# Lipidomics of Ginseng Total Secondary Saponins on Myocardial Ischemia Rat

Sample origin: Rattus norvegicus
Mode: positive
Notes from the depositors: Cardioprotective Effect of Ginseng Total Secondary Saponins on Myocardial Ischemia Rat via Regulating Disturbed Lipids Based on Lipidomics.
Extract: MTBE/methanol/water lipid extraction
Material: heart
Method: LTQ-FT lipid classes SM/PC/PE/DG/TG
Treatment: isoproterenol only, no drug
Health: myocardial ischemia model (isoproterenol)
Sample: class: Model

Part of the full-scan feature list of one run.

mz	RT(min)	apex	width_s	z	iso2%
701.470	10.66	3.3e3	12	-	-
945.553	10.79	9.1e3	8	-	-
966.545	10.85	8.4e3	5	-	-
908.514	10.89	5.6e3	11	-	-
969.483	10.93	7.2e3	11	-	-
717.467	11.00	8.7e3	6	-	-
524.467	11.02	8.3e3	7	-	-
968.560	11.02	8.2e3	6	-	-
441.189	11.18	6.8e3	7	-	-
928.539	11.19	7.7e3	11	-	-
703.500	11.24	9.5e3	5	-	-
816.584	11.29	7.5e3	9	-	-
815.589	13.72	9.2e3	6	-	-
840.707	14.27	7.9e3	11	-	-
811.603	14.37	6.2e3	15	-	-
830.551	14.44	8.0e3	22	-	-
768.553	14.45	9.6e3	10	-	-
703.500	14.48	8.6e3	8	-	-
794.603	14.62	7.3e3	9	-	-
865.761	16.78	8.7e3	9	-	-
928.665	16.87	6.7e3	7	-	-
590.237	16.89	8.6e3	15	-	-
942.849	16.90	7.0e3	7	-	-
903.820	17.46	8.4e3	8	-	-
848.769	17.47	6.1e3	9	-	-
679.489	17.50	6.1e3	8	-	-
830.551	17.52	5.4e3	6	-	-
875.789	17.54	7.8e3	16	-	-
877.804	17.57	8.5e3	21	-	-
913.762	17.57	8.2e3	6	1	-
902.817	17.60	9.5e3	26	-	-
970.878	17.60	7.5e3	5	-	-
872.769	17.60	5.6e3	16	-	-
914.855	17.68	4.9e3	7	-	-
903.820	17.71	5.3e3	12	-	-
898.786	17.71	5.1e3	10	-	-
850.786	17.73	7.2e3	7	-	-
425.214	17.87	5.9e3	8	-	-
995.329	17.87	3.2e3	7	-	-
905.680	17.90	8.4e3	17	-	-
